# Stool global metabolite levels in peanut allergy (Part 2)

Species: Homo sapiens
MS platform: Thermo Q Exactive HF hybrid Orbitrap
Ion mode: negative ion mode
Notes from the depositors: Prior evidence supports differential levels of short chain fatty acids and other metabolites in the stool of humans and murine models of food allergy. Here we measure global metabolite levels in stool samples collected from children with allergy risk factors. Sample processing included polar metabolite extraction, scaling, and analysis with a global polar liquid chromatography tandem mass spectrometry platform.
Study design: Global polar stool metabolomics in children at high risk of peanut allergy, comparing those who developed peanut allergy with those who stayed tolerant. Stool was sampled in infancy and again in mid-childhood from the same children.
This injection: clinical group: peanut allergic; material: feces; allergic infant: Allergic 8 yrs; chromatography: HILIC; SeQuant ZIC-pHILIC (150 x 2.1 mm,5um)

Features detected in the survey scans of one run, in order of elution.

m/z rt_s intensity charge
111.0191 1195 4.0e4 -
122.9667 1196 1.6e5 -
89.0080 1196 7.0e4 -
94.9627 1196 3.9e4 -
89.0382 1204 6.4e4 -
105.9350 1206 4.3e4 -
103.0392 1206 4.0e4 -
96.9764 1206 4.0e4 -
122.9668 1207 1.6e5 -
89.0085 1207 6.1e4 -
89.0383 1211 6.9e4 -
101.0234 1211 4.1e4 -
117.0549 1211 3.9e4 -
171.1385 1222 5.3e4 -
105.9351 1222 4.0e4 -
89.0385 1225 7.2e4 -
101.0234 1225 4.4e4 -
129.0549 1225 4.2e4 -
117.0185 1226 6.0e4 -
93.0178 1226 3.8e4 -
89.0078 1229 4.1e4 -
89.0081 1233 7.2e4 -
91.0388 1233 5.7e4 -
111.0191 1233 4.2e4 -
134.9604 1234 8.8e4 -
94.9631 1234 3.9e4 -
89.0387 1237 6.8e4 -
116.9277 1239 4.1e4 -
105.9350 1240 4.5e4 -
94.9626 1240 4.2e4 -
129.0549 1240 3.9e4 1
89.0382 1243 6.1e4 -
76.9689 1244 4.3e4 -
122.9667 1246 1.7e5 -
101.0234 1246 4.4e4 -
114.0552 1246 4.3e4 -
96.9591 1247 4.0e4 -
89.0384 1249 7.1e4 -
74.9927 1251 2.0e5 -
89.0082 1252 6.8e4 -
94.9632 1253 3.9e4 -
117.0549 1256 4.1e4 -
145.0976 1259 5.0e4 -
122.9667 1260 1.5e5 -
89.0082 1260 7.4e4 -
89.0382 1260 6.1e4 -
93.0178 1261 4.0e4 -
103.0391 1265 4.3e4 -
101.0233 1265 4.2e4 -
94.9919 1267 1.4e5 -
89.0386 1268 7.4e4 -
129.0549 1271 4.9e4 -
122.9668 1273 1.3e5 -
89.0382 1273 5.7e4 -
114.0551 1274 3.8e4 -
89.0084 1276 7.0e4 -
145.0976 1276 4.2e4 -
91.0388 1277 6.1e4 -
117.0185 1278 5.4e4 -
93.0178 1278 4.9e4 -
89.0385 1282 7.3e4 -
105.9350 1285 5.2e4 -
96.9763 1286 4.4e4 -
93.0178 1286 3.8e4 -
101.0234 1286 3.8e4 -
94.9632 1287 4.0e4 -
89.0381 1291 5.2e4 -
87.0077 1293 6.7e4 -
96.9590 1293 3.8e4 -
89.0080 1295 6.5e4 -
105.9349 1295 4.7e4 -
122.9667 1298 1.7e5 -
121.0287 1298 1.5e5 -
171.1385 1298 5.3e4 -
94.9918 1299 1.5e5 -
96.9763 1299 4.7e4 -
101.0233 1301 5.2e4 -
101.0234 1305 5.2e4 -
105.9350 1306 4.0e4 -
89.0082 1307 7.4e4 -
94.9627 1307 4.2e4 -
114.0552 1309 3.8e4 -
89.0389 1310 5.8e4 -
94.9918 1313 1.7e5 -
134.9604 1313 1.0e5 -
89.0083 1313 7.7e4 -
279.2333 1313 5.5e4 -
122.9667 1314 1.6e5 -
115.0756 1314 1.2e5 -
91.0389 1314 6.5e4 -
129.0551 1314 4.5e4 -
116.9276 1314 4.2e4 -
89.0384 1315 7.4e4 -
111.0191 1315 4.1e4 -
280.8977 1315 3.8e4 -
96.9764 1318 3.8e4 -
96.9590 1319 4.0e4 -
114.0552 1320 3.7e4 -
180.9576 1322 7.5e4 1
129.0551 1322 4.2e4 -
115.0756 1323 1.2e5 -
89.0080 1326 7.6e4 -
103.0390 1327 4.3e4 -
129.0548 1327 4.1e4 1
105.9350 1327 3.8e4 -
131.0706 1328 6.7e4 -
93.0178 1328 4.6e4 -
89.0389 1330 6.8e4 -
140.9649 1332 9.5e4 -
134.9604 1332 7.6e4 -
93.0178 1332 3.7e4 -
246.9296 1336 6.4e4 -
105.9350 1336 4.2e4 -
115.0392 1338 4.0e4 -
89.0384 1339 7.7e4 -
89.0387 1344 7.4e4 -
288.8865 1344 6.1e4 -
96.9763 1344 3.9e4 -
94.9632 1344 3.8e4 -
111.0192 1345 3.8e4 -
89.0084 1347 7.4e4 -
87.0077 1348 6.5e4 -
121.0287 1349 1.6e5 -
105.9350 1349 4.2e4 -
140.9649 1351 8.5e4 -
98.0237 1351 3.9e4 -
89.0383 1352 7.6e4 -
93.0178 1353 4.6e4 -
129.0550 1355 4.9e4 -
111.0191 1355 4.4e4 -
91.0388 1361 6.1e4 -
117.0185 1361 5.9e4 -
122.9668 1362 1.6e5 -
89.0082 1362 7.5e4 -
94.9626 1362 3.8e4 -
89.0386 1368 7.8e4 -
93.0178 1368 4.4e4 -
96.9764 1368 4.0e4 -
105.9350 1368 3.7e4 -
95.9791 1369 7.8e4 -
89.0380 1372 5.4e4 -
114.0552 1372 3.9e4 -
140.9649 1373 9.2e4 -
89.0083 1373 7.8e4 -
103.0391 1374 3.9e4 -
93.0179 1377 4.6e4 -
87.0077 1378 6.0e4 -
89.0387 1385 7.9e4 -
101.0234 1388 4.7e4 -
94.9631 1389 3.8e4 -
96.9763 1389 3.7e4 -
116.9277 1390 4.3e4 -
111.0192 1390 4.0e4 -
103.0391 1390 4.0e4 -
121.0286 1392 1.6e5 -
129.0550 1392 5.7e4 -
89.0082 1394 7.7e4 -
94.9627 1394 3.9e4 -
105.9351 1397 4.1e4 -
91.0389 1398 7.1e4 -
117.0185 1399 5.5e4 -
93.0178 1402 4.7e4 -
262.9074 1404 5.7e4 -
122.9668 1406 1.5e5 -
89.0085 1406 7.1e4 -
115.0392 1406 3.7e4 -
89.0385 1407 7.8e4 -
222.9145 1408 1.5e5 -
105.9351 1408 5.5e4 -
76.9689 1410 4.3e4 -
89.0382 1411 4.6e4 -
94.9626 1411 3.8e4 -
93.0178 1415 3.9e4 -
117.0185 1416 4.9e4 -
93.0179 1416 3.7e4 -
89.0080 1418 7.7e4 -
114.0552 1419 4.0e4 -
89.0387 1420 7.2e4 -
96.9764 1425 4.0e4 -
89.0385 1428 7.9e4 -
122.9667 1429 1.5e5 -
87.0077 1429 8.5e4 -
117.0185 1429 6.0e4 -
156.9425 1430 2.6e5 -
92.0205 1430 7.5e4 -
180.9576 1430 7.1e4 1
93.0179 1432 4.5e4 -
255.9005 1433 4.1e4 -
74.9927 1434 2.1e5 -
121.0286 1434 1.8e5 1
89.0387 1436 7.6e4 -
94.9632 1436 3.9e4 -
96.9591 1436 3.8e4 -
134.9604 1438 1.0e5 -
89.0383 1440 7.6e4 -
89.0081 1442 8.2e4 -
128.0346 1442 4.0e4 -
103.0392 1442 3.8e4 -
94.9627 1443 3.8e4 -
122.9668 1445 1.3e5 -
105.9350 1450 3.9e4 -
101.0234 1459 4.1e4 -
89.0083 1462 7.8e4 -
122.9668 1463 1.5e5 -
89.0385 1467 8.0e4 -
105.9351 1467 3.9e4 -
89.0081 1469 8.1e4 -
328.8790 1470 6.7e4 -
96.9763 1470 3.9e4 -
140.9649 1471 8.9e4 1
129.0550 1471 4.7e4 -
89.0086 1472 5.7e4 -
235.9042 1474 3.9e4 -
247.9117 1475 5.0e4 -
89.0083 1478 8.0e4 -
128.0346 1479 4.2e4 -
94.9632 1480 3.9e4 -
89.0084 1481 6.8e4 -
105.9350 1483 4.2e4 -
89.0385 1485 8.1e4 -
89.0079 1487 7.4e4 -
91.0387 1489 4.8e4 -
129.0550 1489 4.7e4 -
111.0192 1495 4.1e4 -
129.0548 1495 4.0e4 -
93.0178 1496 4.8e4 -
121.0287 1497 1.3e5 -
101.0234 1501 4.4e4 -
105.9350 1501 3.7e4 -
89.0085 1505 7.4e4 -
91.0388 1505 6.6e4 -
89.0385 1506 8.6e4 -
101.0233 1506 4.3e4 -
117.0184 1507 5.7e4 -
128.0345 1507 3.8e4 -
94.9626 1510 4.1e4 -
394.8506 1511 7.0e4 -
291.8950 1513 8.9e4 -
89.0387 1514 8.6e4 -
105.9350 1515 4.6e4 -
250.9200 1515 4.1e4 -
129.0549 1518 5.3e4 -
356.8846 1518 4.1e4 -
93.0178 1520 4.3e4 -
89.0079 1524 9.0e4 -
100.9659 1524 4.9e4 -
93.0003 1526 8.1e4 -
311.8911 1526 5.5e4 -
75.0076 1526 4.2e4 -
101.9799 1526 3.9e4 -
101.0234 1527 4.6e4 -
91.0388 1528 6.4e4 -
128.0345 1529 4.1e4 -
101.0027 1531 4.9e4 -
96.9873 1532 4.0e4 -
103.0391 1532 3.8e4 -
96.9591 1532 3.8e4 -
92.0333 1535 4.1e4 -
111.0191 1539 3.9e4 -
96.9763 1540 4.5e4 -
100.9666 1541 4.3e4 -
94.9632 1541 3.8e4 -
89.0387 1543 8.8e4 -
500.8150 1543 4.4e4 -
101.0029 1544 4.9e4 -
93.0178 1544 4.4e4 -
101.9799 1545 4.4e4 -
105.9352 1545 3.9e4 -
303.9023 1545 3.8e4 -
89.0384 1546 8.5e4 -
100.9659 1546 5.1e4 -
93.0178 1549 4.1e4 -
101.0234 1551 4.4e4 -
100.9658 1553 4.6e4 -
103.0389 1553 4.1e4 -
101.0234 1554 4.1e4 -
117.0548 1557 3.8e4 -
397.8589 1558 5.6e4 -
101.9798 1558 4.6e4 -
105.9350 1558 4.0e4 -
101.0032 1562 4.6e4 -
344.8768 1563 7.5e4 -
131.0706 1563 6.4e4 -
101.0233 1563 6.2e4 -
117.0548 1564 3.7e4 -
89.0383 1566 8.8e4 -
111.0190 1566 3.9e4 -
101.9798 1567 5.0e4 -
336.8883 1567 4.8e4 -
115.0392 1567 3.8e4 -
74.9897 1568 6.7e4 -
417.8551 1568 4.9e4 -
89.0078 1570 6.9e4 -
129.0549 1570 6.3e4 -
129.0549 1571 7.2e4 -
143.1071 1572 1.8e5 -
272.9216 1572 9.8e4 -
105.9350 1572 4.2e4 -
101.0027 1573 7.4e4 -
91.0388 1573 6.2e4 -
450.8412 1575 4.7e4 -
484.8501 1575 4.3e4 -
128.0344 1575 4.2e4 -
96.9763 1575 3.7e4 -
80.0107 1576 2.7e5 -
347.8854 1576 1.3e5 -
440.8602 1576 5.8e4 -
356.9038 1576 3.8e4 -
89.0081 1579 9.1e4 -
367.8816 1579 8.9e4 -
100.9664 1579 7.0e4 -
612.7963 1579 6.0e4 -
206.9494 1580 6.4e4 -
101.9798 1580 6.4e4 -
105.9349 1581 3.9e4 -
400.8677 1582 2.9e5 1
294.9035 1582 2.7e5 -
140.9774 1582 8.3e4 -
364.8728 1582 5.7e4 -
84.9896 1582 4.5e4 -
334.8960 1584 1.7e5 -
89.0383 1584 9.4e4 -
96.9872 1584 6.9e4 -
91.0388 1584 6.8e4 -
506.8318 1584 5.9e4 -
101.0233 1584 5.9e4 -
89.0087 1584 5.0e4 -
93.0178 1585 4.9e4 -
103.0391 1588 3.9e4 -
100.9660 1589 6.3e4 -
128.0345 1589 3.9e4 -
94.9627 1591 3.7e4 -
121.0286 1593 1.6e5 -
101.9799 1594 4.9e4 -
93.0178 1596 4.6e4 -
120.9715 1596 3.7e4 -
101.0031 1599 4.9e4 -
101.0233 1599 4.4e4 -
103.0390 1599 3.9e4 -
89.0084 1602 8.8e4 -
180.9575 1603 4.5e4 -
87.0077 1604 7.4e4 -
89.0385 1606 8.9e4 -
129.0549 1607 5.4e4 -
90.0267 1610 1.6e5 -
111.0192 1610 3.8e4 -
96.9687 1614 1.5e5 -
101.0234 1615 4.6e4 -
94.9631 1615 3.7e4 -
111.0191 1620 3.8e4 -
89.0382 1623 7.2e4 -
92.0333 1623 5.6e4 -
89.0080 1624 8.8e4 -
117.0184 1624 4.9e4 -
93.0178 1624 4.1e4 -
94.9626 1624 3.8e4 -
134.9604 1628 9.5e4 -
89.0083 1629 8.7e4 -
101.0232 1629 4.2e4 -
101.0597 1631 1.0e5 -
310.8775 1631 4.7e4 -
93.0002 1632 9.5e4 -
87.0077 1632 6.5e4 -
244.9053 1633 6.4e4 -
204.9128 1635 2.0e5 -
118.9567 1636 8.0e4 -
326.8512 1636 4.2e4 -
111.0190 1636 3.8e4 -
89.0390 1637 8.0e4 -
95.9791 1638 6.3e4 -
260.8795 1638 5.5e4 -
162.9392 1638 5.3e4 -
121.0286 1640 1.6e5 1
117.9538 1640 4.2e4 -
89.0387 1641 8.6e4 -
159.0655 1643 4.0e4 -
74.9664 1644 5.7e4 -
101.0233 1644 5.4e4 -
117.0184 1646 4.3e4 -
91.0053 1647 3.9e4 -
143.1070 1648 1.8e5 -
115.0755 1648 1.4e5 -
89.0079 1648 1.0e5 -
131.0705 1648 6.0e4 -
102.0550 1648 4.0e4 -
105.9350 1648 4.0e4 -
116.9353 1650 2.3e5 -
140.9388 1650 4.5e4 -
120.9715 1650 4.3e4 -
158.9365 1650 3.9e4 -
74.9666 1651 8.7e4 -
161.9565 1651 4.8e4 -
194.9487 1651 4.1e4 -
200.9413 1653 2.1e5 -
244.9314 1653 9.2e4 -
115.9746 1653 7.6e4 -
184.9288 1653 7.3e4 -
138.9907 1653 6.6e4 -
105.9350 1653 4.5e4 -
240.8824 1653 3.7e4 -
